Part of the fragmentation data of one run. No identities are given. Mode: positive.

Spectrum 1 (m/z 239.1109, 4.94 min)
m/z,Rel. Int.
100.968,0.251
101.007,0.428
104.054,0.231
106.964,0.401
108.044,0.289
108.998,0.222
109.083,0.376
110.096,1.000
116.056,0.312
119.074,0.321
120.082,0.639
137.100,0.418
139.047,0.372
141.053,0.218
152.100,0.281
156.055,0.232
160.055,0.594
176.050,0.218
178.866,0.237
208.084,0.329
209.098,0.266
210.050,0.215

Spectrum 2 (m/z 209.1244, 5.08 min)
m/z,Rel. Int.
102.994,0.822
105.039,0.306
106.068,0.416
106.942,0.685
107.038,0.383
107.084,0.601
116.997,0.601
117.067,0.463
118.074,0.369
121.071,0.465
121.093,0.340
122.090,0.409
123.078,1.000
130.063,0.583
135.084,0.780
138.063,0.539
138.094,0.390
140.059,0.382
152.904,0.425
154.045,0.921
156.077,0.352
161.105,0.769

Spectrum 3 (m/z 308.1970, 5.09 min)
m/z,Rel. Int.
109.067,0.207
109.964,0.467
118.924,0.373
118.998,0.192
120.953,0.229
123.053,0.428
124.002,0.267
128.938,0.253
131.083,0.214
134.120,0.320
136.919,0.353
137.113,0.165
140.999,0.178
143.943,0.241
146.829,0.204
174.097,0.225
196.131,1.000
196.160,0.505
203.023,0.151
208.121,0.180
220.036,0.150
250.810,0.156

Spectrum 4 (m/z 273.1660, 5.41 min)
m/z,Rel. Int.
101.056,1.000
107.048,0.564
107.076,0.393
110.990,0.600
111.046,0.727
111.083,0.910
111.958,0.452
113.964,0.416
116.029,0.435
117.047,0.410
121.951,0.607
123.056,0.946
131.092,0.397
134.890,0.953
140.954,0.498
144.910,0.833
145.069,0.430
160.083,0.469
172.959,0.922
174.947,0.685
180.055,0.425
211.087,0.402

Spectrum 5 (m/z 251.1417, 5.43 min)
m/z,Rel. Int.
100.934,0.285
102.994,0.303
103.056,0.124
104.107,0.170
104.961,0.198
109.062,0.310
114.941,0.352
118.918,0.221
119.002,0.166
119.076,0.219
121.063,0.221
121.092,0.267
128.941,0.299
130.922,0.169
133.105,0.163
134.894,1.000
134.930,0.173
137.081,0.261
147.084,0.218
148.906,0.189
162.977,0.253
205.045,0.199

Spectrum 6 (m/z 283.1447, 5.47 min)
m/z,Rel. Int.
101.054,0.502
107.084,0.647
113.963,0.515
118.917,0.798
120.950,0.356
122.978,0.389
123.077,0.666
131.084,1.000
131.111,0.282
133.020,0.449
136.079,0.290
140.944,0.282
143.079,0.421
150.026,0.364
151.092,0.310
157.072,0.481
157.970,0.350
160.905,0.413
179.074,0.437
203.992,0.368
242.014,0.588
242.049,0.601

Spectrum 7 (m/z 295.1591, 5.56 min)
m/z,Rel. Int.
101.057,0.284
111.079,0.890
118.922,0.795
119.016,0.455
123.050,0.480
123.071,0.284
130.055,0.502
131.942,0.296
134.883,0.352
138.090,0.435
138.913,0.362
140.959,0.410
144.038,0.342
145.958,0.456
146.068,0.285
148.951,0.347
151.063,1.000
154.929,0.281
156.068,0.420
184.019,0.400
200.913,0.421
223.156,0.398

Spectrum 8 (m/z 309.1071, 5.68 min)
m/z,Rel. Int.
101.999,0.372
111.099,0.634
120.960,0.841
123.047,0.646
123.071,0.964
125.054,0.464
126.987,0.389
131.081,0.564
135.110,0.833
135.136,0.375
136.893,0.486
136.932,0.508
140.972,0.815
145.099,0.454
149.033,0.893
152.904,1.000
160.957,0.767
170.102,0.583
200.099,0.382
232.939,0.653
237.103,0.426
294.173,0.360

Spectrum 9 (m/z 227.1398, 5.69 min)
m/z,Rel. Int.
100.930,1.000
100.950,0.865
101.962,0.214
104.959,0.221
106.069,0.197
106.944,0.269
107.083,0.323
108.077,0.348
109.062,0.500
109.119,0.176
116.061,0.228
121.023,0.458
123.079,0.511
129.064,0.217
132.054,0.225
132.080,0.165
134.895,0.418
144.949,0.160
145.072,0.369
155.058,0.215
156.086,0.263
170.094,0.167

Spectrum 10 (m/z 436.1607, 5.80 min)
m/z,Rel. Int.
107.044,0.423
107.069,0.212
113.042,0.164
121.062,0.176
123.044,1.000
123.073,0.409
126.983,0.145
127.946,0.175
133.069,0.679
136.059,0.249
137.050,0.144
149.023,0.278
149.052,0.278
153.026,0.304
158.103,0.140
165.063,0.187
171.041,0.289
198.127,0.190
221.962,0.197
225.061,0.227
274.072,0.149
287.338,0.150

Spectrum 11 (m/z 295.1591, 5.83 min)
m/z,Rel. Int.
100.068,0.333
104.046,0.321
107.043,0.752
110.069,0.858
110.988,0.557
111.039,0.307
113.958,0.688
114.062,0.555
118.919,0.649
122.060,0.267
129.952,0.297
131.043,0.290
137.087,0.356
147.007,0.616
147.119,0.823
148.839,0.264
161.060,0.591
179.101,0.401
183.926,0.288
192.900,0.651
195.087,0.380
202.912,1.000

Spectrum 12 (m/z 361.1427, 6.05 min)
m/z,Rel. Int.
105.072,0.286
110.061,0.225
114.943,0.319
123.050,0.386
142.079,0.390
150.055,0.364
170.092,0.257
195.090,0.275
199.078,0.565
199.121,0.809
200.091,0.772
213.100,1.000
213.134,0.456
214.108,0.242
227.074,0.448
227.111,0.236
228.097,0.353
240.082,0.214
241.083,0.368
255.112,0.354
273.131,0.689
302.172,0.299

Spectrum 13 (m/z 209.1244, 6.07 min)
m/z,Rel. Int.
103.012,0.746
103.052,1.000
105.067,0.780
107.041,0.738
107.079,0.456
110.051,0.496
112.070,0.245
114.026,0.341
115.052,0.339
116.065,0.658
119.085,0.330
120.008,0.365
120.956,0.817
123.077,0.692
129.064,0.618
134.899,0.425
135.045,0.348
135.089,0.310
136.046,0.251
140.090,0.265
156.051,0.251
165.029,0.381

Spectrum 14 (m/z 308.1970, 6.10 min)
m/z,Rel. Int.
100.017,0.424
102.951,0.222
107.043,0.285
114.988,0.330
118.925,0.458
118.960,0.262
124.073,0.615
130.075,0.256
130.925,0.320
137.091,0.232
150.091,0.351
150.910,0.498
151.050,0.279
153.096,0.230
162.014,0.287
162.891,0.509
163.029,0.225
163.069,0.735
164.102,0.493
196.126,1.000
197.126,0.340
232.028,0.302

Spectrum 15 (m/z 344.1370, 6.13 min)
m/z,Rel. Int.
107.072,0.325
111.082,1.000
111.118,0.312
115.052,0.350
123.083,0.357
125.885,0.270
126.951,0.267
139.953,0.474
140.869,0.350
144.044,0.430
144.959,0.425
145.058,0.373
154.057,0.454
159.962,0.323
168.086,0.578
172.869,0.396
172.934,0.337
174.948,0.952
179.010,0.335
215.085,0.264
227.116,0.340
284.094,0.323

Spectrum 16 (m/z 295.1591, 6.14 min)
m/z,Rel. Int.
100.962,0.335
107.051,0.340
109.062,0.349
111.045,0.702
115.046,0.276
123.115,0.276
125.055,0.503
129.061,0.351
131.048,0.693
133.093,0.287
136.896,0.393
136.927,0.501
148.919,1.000
151.017,0.650
151.041,0.393
161.056,0.332
162.833,0.286
167.051,0.483
176.990,0.297
179.095,0.282
260.152,0.292
280.203,0.325

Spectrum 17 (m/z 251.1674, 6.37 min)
m/z,Rel. Int.
102.049,0.404
104.057,0.583
105.029,0.466
105.071,0.518
107.051,0.833
107.083,0.844
109.097,0.613
110.051,0.614
115.058,0.479
116.986,0.475
118.921,0.929
123.128,0.471
128.058,0.373
131.009,0.505
134.892,0.492
142.062,0.634
145.068,0.847
146.074,0.501
150.098,1.000
157.057,0.456
169.917,0.843
193.019,0.372

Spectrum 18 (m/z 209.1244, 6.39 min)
m/z,Rel. Int.
100.997,0.624
103.044,1.000
104.059,0.549
104.958,0.546
105.005,0.321
106.026,0.282
107.044,0.374
107.070,0.575
118.916,0.314
122.074,0.264
127.050,0.558
128.051,0.406
132.900,0.321
134.892,0.339
135.045,0.397
135.102,0.342
139.051,0.454
146.906,0.347
151.051,0.762
153.072,0.337
156.073,0.441
178.078,0.308

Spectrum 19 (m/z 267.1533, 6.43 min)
m/z,Rel. Int.
105.072,0.301
108.084,0.444
109.905,0.362
116.996,1.000
117.071,0.353
119.035,0.524
120.079,0.414
122.098,0.469
123.084,0.714
123.128,0.284
126.987,0.596
133.059,0.322
134.063,0.304
135.073,0.459
137.020,0.270
137.093,0.304
139.071,0.383
143.082,0.395
146.106,0.284
150.046,0.388
151.081,0.314
152.894,0.410

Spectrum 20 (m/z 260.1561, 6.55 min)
m/z,Rel. Int.
100.927,0.593
100.960,0.317
107.083,0.572
109.062,0.753
110.966,0.335
113.878,0.338
117.930,0.349
118.910,0.379
119.967,0.354
121.094,0.594
122.940,0.486
123.080,0.498
131.928,0.358
132.090,0.338
138.088,0.350
138.918,0.412
138.962,1.000
138.994,0.334
140.947,0.469
146.952,0.480
165.059,0.316
230.100,0.333

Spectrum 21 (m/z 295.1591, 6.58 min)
m/z,Rel. Int.
107.043,0.309
107.087,0.536
109.096,0.552
111.062,0.714
117.073,0.422
117.953,0.345
123.054,0.588
125.965,0.450
126.943,0.306
126.969,0.441
131.922,0.332
133.084,0.451
136.934,1.000
137.077,0.603
146.091,0.294
149.073,0.344
164.026,0.302
172.072,0.827
174.905,0.748
190.955,0.679
202.244,0.361
232.156,0.373

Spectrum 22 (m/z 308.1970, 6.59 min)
m/z,Rel. Int.
107.930,0.356
108.075,0.205
112.042,0.210
118.916,0.259
119.084,0.251
120.079,0.165
125.110,0.383
132.883,0.180
139.077,0.209
142.124,0.151
146.067,0.170
146.922,0.193
168.131,0.154
171.884,0.204
172.931,0.148
196.131,1.000
197.149,0.160
197.946,0.288
214.856,0.167
214.882,0.143
234.068,0.196
236.082,0.146

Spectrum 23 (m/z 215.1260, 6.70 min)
m/z,Rel. Int.
100.025,0.207
100.949,0.139
102.030,0.887
102.957,0.792
107.086,0.653
109.068,0.960
109.100,0.482
111.078,0.375
115.922,0.224
117.033,1.000
117.087,0.153
117.111,0.148
120.953,0.268
121.107,0.235
122.978,0.225
124.076,0.268
127.886,0.299
133.929,0.207
141.071,0.339
144.082,0.370
154.060,0.430
158.084,0.509

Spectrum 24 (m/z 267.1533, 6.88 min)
m/z,Rel. Int.
105.072,0.467
106.017,0.413
106.970,0.409
109.059,0.868
110.063,0.679
110.907,0.314
114.070,0.408
116.995,1.000
118.918,0.341
118.965,0.461
120.083,0.312
124.963,0.554
128.065,0.637
129.077,0.323
130.866,0.395
132.058,0.306
133.095,0.343
135.042,0.394
152.904,0.478
153.017,0.311
153.981,0.437
154.001,0.343

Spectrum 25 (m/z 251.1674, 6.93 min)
m/z,Rel. Int.
100.933,0.328
104.056,0.382
105.066,1.000
107.084,0.430
109.027,0.309
116.992,0.512
117.027,0.345
117.067,0.326
118.916,0.545
122.952,0.661
123.076,0.497
126.951,0.306
131.079,0.432
150.090,0.351
152.902,0.354
164.077,0.281
164.829,0.364
166.056,0.287
169.074,0.527
191.056,0.301
207.105,0.325
211.833,0.314

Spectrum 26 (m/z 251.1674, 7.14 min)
m/z,Rel. Int.
100.929,0.515
105.072,0.641
106.058,0.414
108.088,0.168
109.063,0.374
116.995,0.347
118.921,0.278
118.971,0.186
119.083,0.250
121.066,1.000
121.978,0.306
123.083,0.323
123.107,0.173
129.067,0.193
130.983,0.231
131.087,0.220
134.892,0.271
147.096,0.269
152.901,0.174
158.949,0.189
186.896,0.196
190.092,0.170

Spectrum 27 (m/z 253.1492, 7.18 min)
m/z,Rel. Int.
100.935,0.817
100.972,0.383
104.973,0.405
105.067,0.417
109.002,0.689
109.072,0.425
109.101,0.522
116.054,0.342
116.995,0.547
118.920,0.497
119.084,0.569
120.949,1.000
121.095,0.482
129.067,0.491
130.023,0.386
131.041,0.450
132.900,0.921
179.063,0.362
183.052,0.495
198.080,0.324
209.109,0.444
235.089,0.647

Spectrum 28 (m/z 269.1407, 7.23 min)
m/z,Rel. Int.
100.931,0.281
105.071,0.469
107.084,0.222
109.063,0.964
110.975,0.212
111.047,0.206
116.998,0.329
119.082,0.291
121.029,0.461
121.068,0.266
121.102,0.530
123.086,0.272
123.111,0.205
130.071,0.276
134.892,1.000
136.996,0.172
137.083,0.481
148.073,0.177
152.903,0.176
153.900,0.173
177.079,0.196
255.072,0.178

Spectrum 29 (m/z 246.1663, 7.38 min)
m/z,Rel. Int.
105.067,0.539
107.082,0.816
107.107,0.282
108.078,0.490
109.099,0.556
110.056,0.301
113.075,0.353
113.977,0.352
115.049,0.527
116.997,0.477
119.082,1.000
120.086,0.604
122.934,0.458
125.098,0.486
127.074,0.390
133.092,0.298
142.962,0.282
144.918,0.491
145.100,0.289
146.074,0.278
147.115,0.603
149.083,0.312

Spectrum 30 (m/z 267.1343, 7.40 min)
m/z,Rel. Int.
103.060,0.319
105.068,1.000
107.089,0.502
109.064,0.370
111.051,0.357
111.086,0.446
112.965,0.539
116.996,0.506
117.068,0.829
118.913,0.531
119.089,0.351
123.074,1.000
123.109,0.343
128.946,0.333
131.087,0.550
133.061,0.286
133.877,0.386
136.936,0.569
138.893,0.409
142.070,0.301
147.010,0.443
147.078,0.733

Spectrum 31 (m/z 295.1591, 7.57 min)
m/z,Rel. Int.
107.053,0.616
107.088,0.653
111.959,0.527
112.083,0.429
116.984,0.420
119.940,0.749
120.968,0.478
123.079,0.546
125.065,0.369
130.083,0.259
130.916,0.458
131.077,0.267
134.894,0.251
136.924,1.000
137.061,0.853
146.014,0.435
149.014,0.315
152.901,0.554
177.044,0.468
179.068,0.487
180.859,0.553
197.954,0.362

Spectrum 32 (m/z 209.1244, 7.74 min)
m/z,Rel. Int.
103.000,0.231
105.073,0.651
105.094,0.481
107.052,1.000
107.931,0.498
108.042,0.265
108.077,0.561
109.057,0.576
111.071,0.300
112.966,0.289
117.067,0.295
118.914,0.364
119.082,0.442
120.956,0.231
123.077,0.566
129.074,0.404
133.105,0.404
134.890,0.417
134.922,0.224
135.087,0.241
147.095,0.352
177.107,0.576

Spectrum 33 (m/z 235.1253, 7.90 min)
m/z,Rel. Int.
103.053,0.186
106.057,0.203
108.071,0.142
110.064,0.180
111.073,0.240
112.986,0.131
116.995,0.428
117.068,0.417
118.919,0.401
118.978,0.134
120.076,0.240
129.055,0.132
131.088,0.183
134.094,0.229
134.892,1.000
136.067,0.167
136.914,0.162
144.086,0.237
152.900,0.318
158.091,0.141
167.067,0.164
173.114,0.130

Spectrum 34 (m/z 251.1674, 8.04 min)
m/z,Rel. Int.
104.957,0.265
105.066,1.000
106.074,0.415
107.044,0.289
107.086,0.627
111.915,0.342
115.053,0.550
116.067,0.208
116.992,0.238
118.038,0.308
119.008,0.427
119.079,0.276
120.969,0.509
122.062,0.611
123.080,0.407
134.888,0.247
145.063,0.233
145.082,0.264
148.936,0.210
149.051,0.507
150.927,0.290
161.059,0.248

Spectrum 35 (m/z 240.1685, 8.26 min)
m/z,Rel. Int.
100.931,0.882
107.076,0.472
108.956,0.400
108.976,0.494
109.062,0.400
110.098,1.000
112.969,0.475
113.963,0.779
114.962,0.990
115.982,0.608
117.065,0.521
117.991,0.569
119.091,0.623
120.952,0.881
123.080,0.915
123.104,0.441
125.073,0.435
150.085,0.441
155.122,0.773
156.045,0.527
179.051,0.562
195.146,0.824

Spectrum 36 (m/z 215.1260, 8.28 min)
m/z,Rel. Int.
100.930,0.877
100.963,0.355
107.085,0.621
108.057,0.235
109.066,0.251
109.098,0.328
109.123,0.215
111.062,0.585
115.941,0.471
117.064,0.495
118.922,0.338
119.095,0.277
120.950,0.480
120.991,0.190
124.082,0.590
130.077,0.411
131.074,1.000
133.928,0.499
140.945,0.456
159.082,0.197
169.095,0.307
187.120,0.224

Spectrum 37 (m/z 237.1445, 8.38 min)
m/z,Rel. Int.
102.995,0.328
105.067,1.000
108.978,0.349
111.038,0.389
115.050,0.859
116.996,0.366
117.071,0.422
118.920,0.309
118.998,0.376
119.087,0.407
121.061,0.397
122.088,0.334
123.076,0.596
131.079,0.397
133.053,0.396
135.046,0.764
135.079,0.348
137.064,0.493
141.039,0.362
145.095,0.471
164.044,0.314
166.061,0.334

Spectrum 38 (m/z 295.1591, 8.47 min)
m/z,Rel. Int.
107.087,1.000
113.962,0.499
119.030,0.484
119.082,0.479
121.074,0.411
122.952,0.498
133.101,0.601
152.901,0.492
153.896,0.398
155.080,0.445
161.968,0.578
168.916,0.381
175.107,0.515
178.870,0.451
191.010,0.824
193.121,0.411
194.054,0.708
198.923,0.619
201.150,0.399
212.985,0.571
232.809,0.802
295.155,0.536

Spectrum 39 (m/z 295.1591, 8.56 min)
m/z,Rel. Int.
110.063,0.516
111.043,0.782
114.085,0.727
116.970,0.766
118.917,0.496
120.085,0.724
123.074,0.751
125.056,0.482
132.900,0.765
134.882,0.574
136.928,0.794
136.960,0.496
137.087,0.993
145.910,0.504
149.045,0.526
174.977,1.000
199.934,0.709
206.055,0.525
218.113,0.493
221.036,0.536
253.100,0.552
289.753,0.460

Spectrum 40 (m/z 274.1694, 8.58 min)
m/z,Rel. Int.
101.952,0.283
101.970,0.270
105.074,0.524
107.083,0.426
109.063,0.242
110.101,0.424
111.073,0.277
113.975,0.274
114.932,0.289
118.921,0.459
119.083,0.248
121.097,0.585
123.079,0.818
125.095,0.401
128.060,0.269
129.019,0.310
146.961,0.286
149.057,0.251
172.949,1.000
174.950,0.815
174.993,0.255
188.899,0.634

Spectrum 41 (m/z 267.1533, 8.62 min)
m/z,Rel. Int.
105.029,0.750
105.065,0.900
106.071,0.776
107.081,0.956
108.917,0.543
111.083,0.548
112.989,0.550
116.929,0.674
116.997,0.783
119.084,0.848
121.079,0.490
122.904,0.548
132.092,1.000
132.894,0.517
135.007,0.507
135.048,0.636
136.069,0.646
136.963,0.828
147.077,0.843
152.902,0.935
159.076,0.515
168.012,0.605

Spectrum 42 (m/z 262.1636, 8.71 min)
m/z,Rel. Int.
100.927,0.449
102.029,0.649
106.030,0.378
106.057,0.404
107.082,1.000
110.070,0.373
112.967,0.537
113.058,0.357
118.911,0.626
119.057,0.797
121.094,0.481
122.099,0.483
122.954,0.427
123.047,0.677
137.051,0.707
142.031,0.460
146.094,0.379
158.106,0.455
162.912,0.395
170.018,0.523
175.031,0.761
175.066,0.382

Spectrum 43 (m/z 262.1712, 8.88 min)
m/z,Rel. Int.
100.935,0.667
101.014,0.489
104.067,0.591
105.069,0.650
105.095,0.472
109.062,1.000
111.083,0.808
113.971,0.639
115.042,0.938
116.913,0.526
117.072,0.549
118.918,0.657
120.097,0.760
127.029,0.612
134.903,0.583
134.923,0.436
138.089,0.624
143.039,0.433
146.016,0.508
149.951,0.573
175.934,0.600
190.113,0.497

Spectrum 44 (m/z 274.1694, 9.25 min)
m/z,Rel. Int.
101.057,0.228
105.066,0.698
108.985,0.297
111.077,0.202
113.064,0.273
114.980,0.198
115.056,0.333
117.064,0.181
119.088,0.243
120.945,0.167
123.075,0.199
128.058,0.253
137.092,0.167
144.919,0.228
144.959,0.249
147.109,0.164
148.904,0.371
171.057,0.162
172.955,1.000
174.130,0.174
178.946,0.306
202.073,0.221

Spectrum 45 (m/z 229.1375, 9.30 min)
m/z,Rel. Int.
101.943,0.714
103.049,0.339
104.944,0.617
105.066,0.812
109.068,0.813
113.057,0.361
114.954,0.329
117.061,0.527
118.043,0.335
120.956,0.866
120.990,0.627
121.074,0.344
124.941,0.460
130.078,0.435
132.897,0.494
134.893,0.531
136.081,0.363
136.875,0.354
146.059,0.385
148.939,1.000
149.084,0.391
172.965,0.367

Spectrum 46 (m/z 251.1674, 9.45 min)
m/z,Rel. Int.
102.989,0.502
103.053,0.309
104.101,0.349
105.067,1.000
108.920,0.304
116.998,0.420
117.071,0.350
118.920,0.772
119.081,0.808
120.014,0.469
120.039,0.378
121.057,0.522
123.078,0.570
128.057,0.576
133.097,0.347
134.892,0.572
139.094,0.609
152.900,0.332
170.914,0.326
190.120,0.544
192.090,0.359
234.155,0.410

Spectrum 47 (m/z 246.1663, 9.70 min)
m/z,Rel. Int.
100.930,0.549
107.084,0.902
109.066,0.633
118.068,0.358
119.043,0.327
119.084,0.812
121.089,0.391
121.953,0.531
122.944,1.000
123.114,0.600
130.063,0.354
130.893,0.446
130.976,0.638
134.092,0.385
135.094,0.396
135.986,0.480
145.088,0.384
147.106,0.307
149.119,0.316
164.912,0.454
183.998,0.310
202.136,0.392

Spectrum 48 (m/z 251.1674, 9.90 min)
m/z,Rel. Int.
101.969,0.378
105.068,1.000
108.038,0.323
109.062,0.639
109.106,0.435
116.063,0.316
118.972,0.218
119.090,0.278
121.100,0.393
123.096,0.840
123.123,0.327
130.890,0.226
130.956,0.298
133.066,0.563
133.089,0.327
136.928,0.311
142.078,0.896
148.055,0.337
148.116,0.389
159.070,0.714
165.096,0.435
205.875,0.658

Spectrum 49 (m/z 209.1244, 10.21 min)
m/z,Rel. Int.
104.942,0.763
105.030,1.000
105.068,0.698
106.068,0.370
107.086,0.832
107.927,0.408
108.047,0.714
108.089,0.441
116.995,0.389
117.984,0.675
118.915,0.579
123.083,0.571
125.052,0.424
129.951,0.337
131.080,0.482
133.906,0.370
134.890,0.877
135.066,0.749
140.050,0.394
142.043,0.470
148.912,0.438
170.052,0.343

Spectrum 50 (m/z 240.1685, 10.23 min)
m/z,Rel. Int.
100.930,0.748
101.951,0.267
105.068,0.981
106.062,0.274
107.090,0.282
110.097,1.000
111.046,0.407
113.967,0.322
114.951,0.193
114.985,0.390
116.996,0.615
117.053,0.268
122.946,0.259
123.076,0.216
125.865,0.370
140.916,0.283
140.952,0.200
154.116,0.185
155.122,0.240
195.079,0.193
195.141,0.413
197.065,0.261

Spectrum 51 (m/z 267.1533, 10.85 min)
m/z,Rel. Int.
100.929,0.408
101.061,0.335
101.956,0.393
103.056,0.615
106.070,0.383
108.060,0.686
111.046,0.540
111.067,0.308
111.911,0.324
119.003,0.775
121.094,1.000
123.074,0.681
123.099,0.536
133.067,0.503
134.891,0.840
136.927,0.353
136.965,0.726
138.957,0.361
143.901,0.378
150.910,0.414
152.908,0.582
180.023,0.378

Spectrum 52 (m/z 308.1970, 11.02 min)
m/z,Rel. Int.
100.963,0.130
101.025,0.106
101.059,0.160
109.075,0.162
109.109,0.167
112.974,0.149
114.998,0.121
140.991,0.209
144.912,0.210
145.919,0.126
146.978,0.139
150.096,0.130
151.066,0.099
155.114,0.168
162.063,0.114
162.087,0.104
167.098,0.133
176.101,0.159
196.128,1.000
197.138,0.117
254.847,0.117
267.105,0.099

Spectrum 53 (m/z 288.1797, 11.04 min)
m/z,Rel. Int.
100.926,1.000
100.968,0.523
105.066,0.439
108.084,0.520
109.062,0.991
109.090,0.659
111.041,0.451
111.075,0.972
112.893,0.415
115.984,0.467
118.909,0.435
118.945,0.415
121.104,0.458
122.940,0.552
123.076,0.463
133.880,0.582
135.073,0.709
140.953,0.919
148.907,0.460
151.104,0.558
187.846,0.422
208.978,0.557

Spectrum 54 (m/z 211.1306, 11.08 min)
m/z,Rel. Int.
104.065,0.302
105.070,1.000
106.066,0.957
109.065,0.430
116.991,0.246
122.101,0.750
123.082,0.550
124.078,0.282
130.060,0.361
130.897,0.282
131.063,0.352
131.943,0.428
134.889,0.901
136.078,0.862
139.048,0.406
139.070,0.285
153.064,0.350
156.926,0.594
168.073,0.787
168.117,0.245
169.997,0.503
193.043,0.260

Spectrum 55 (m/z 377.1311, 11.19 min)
m/z,Rel. Int.
107.043,0.120
122.026,0.106
123.059,0.198
135.105,0.131
136.049,0.155
140.997,0.107
151.063,0.126
152.898,0.134
166.970,0.125
214.050,0.181
228.087,0.111
234.883,0.110
255.119,0.317
265.071,0.130
267.092,0.126
283.122,0.330
284.121,1.000
285.130,0.197
287.085,0.106
303.045,0.115
312.160,0.253
331.082,0.341

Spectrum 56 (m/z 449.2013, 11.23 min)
m/z,Rel. Int.
113.024,0.068
121.062,0.218
137.050,0.098
149.060,0.432
165.058,0.096
166.094,0.094
185.025,0.082
204.096,0.073
207.060,0.066
251.847,0.076
254.080,0.075
255.118,0.066
279.120,0.072
283.116,1.000
284.121,0.314
286.137,0.067
300.117,0.181
311.156,0.359
312.159,0.161
331.085,0.069
392.123,0.071
407.162,0.067

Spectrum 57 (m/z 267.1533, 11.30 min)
m/z,Rel. Int.
100.969,0.684
101.012,0.621
102.125,0.650
111.036,1.000
116.994,0.931
120.080,0.645
120.952,0.814
121.062,0.610
129.062,0.590
132.083,0.471
134.103,0.470
137.007,0.721
137.051,0.762
137.962,0.579
139.073,0.503
142.083,0.519
147.082,0.749
149.092,0.459
175.125,0.640
180.915,0.730
190.161,0.674
250.120,0.422

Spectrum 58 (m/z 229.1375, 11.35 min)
m/z,Rel. Int.
100.929,1.000
102.960,0.320
104.949,0.384
105.062,0.163
107.087,0.561
108.086,0.263
109.064,0.593
109.099,0.299
117.072,0.196
122.944,0.241
123.076,0.177
124.045,0.274
134.901,0.436
145.072,0.418
148.071,0.194
148.892,0.210
151.109,0.203
157.048,0.368
157.104,0.264
159.111,0.266
172.945,0.239
202.098,0.193

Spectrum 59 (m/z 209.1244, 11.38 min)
m/z,Rel. Int.
100.995,0.312
102.034,0.331
102.998,0.516
103.044,0.192
105.031,0.196
105.064,0.487
107.057,1.000
108.069,0.401
109.098,0.375
112.028,0.207
116.993,0.208
123.077,0.445
125.051,0.257
129.047,0.269
132.057,0.188
134.892,0.891
135.073,0.603
145.063,0.350
153.048,0.337
163.123,0.197
167.074,0.521
181.082,0.255

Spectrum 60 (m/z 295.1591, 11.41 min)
m/z,Rel. Int.
105.014,0.346
105.067,0.583
109.056,0.621
109.094,0.428
113.054,0.373
119.079,0.490
120.089,0.646
122.061,0.474
122.098,0.692
125.025,0.563
134.885,0.504
134.914,0.453
136.932,0.921
139.993,0.446
148.904,0.569
149.090,0.721
156.099,0.346
161.096,0.371
165.088,0.733
175.117,0.802
175.920,1.000
178.874,0.375

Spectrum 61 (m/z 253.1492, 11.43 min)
m/z,Rel. Int.
105.067,1.000
106.960,0.181
109.063,0.397
109.098,0.380
111.046,0.316
111.076,0.185
116.057,0.226
116.993,0.418
119.082,0.166
120.956,0.147
123.057,0.132
123.086,0.198
125.059,0.179
129.064,0.219
133.061,0.169
135.001,0.215
135.077,0.139
140.948,0.133
144.094,0.261
145.062,0.230
147.058,0.230
152.900,0.214

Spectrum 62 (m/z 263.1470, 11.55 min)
m/z,Rel. Int.
100.935,0.549
101.983,0.698
102.940,0.465
102.996,0.340
105.026,0.817
105.069,0.435
105.956,0.421
106.061,0.490
114.985,0.693
116.870,0.358
120.084,0.613
122.939,0.358
130.076,0.362
131.083,0.529
145.065,1.000
150.080,0.621
173.129,0.655
177.093,0.384
177.129,0.439
184.085,0.467
192.880,0.410
247.033,0.384

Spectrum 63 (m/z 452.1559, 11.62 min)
m/z,Rel. Int.
113.024,0.257
120.047,0.192
121.060,0.454
131.045,0.052
137.058,0.275
138.894,0.051
141.023,0.196
141.073,0.040
149.059,1.000
151.054,0.053
155.082,0.123
165.052,0.074
171.095,0.072
195.051,0.083
198.956,0.065
198.993,0.055
202.869,0.052
207.001,0.049
209.090,0.079
242.045,0.047
291.111,0.074
314.011,0.050

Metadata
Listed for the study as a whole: rat, mouse
Instrument: 6530 QTOF/MS
Preparation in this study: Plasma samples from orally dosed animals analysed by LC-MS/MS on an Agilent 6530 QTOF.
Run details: material: plasma
Dataset: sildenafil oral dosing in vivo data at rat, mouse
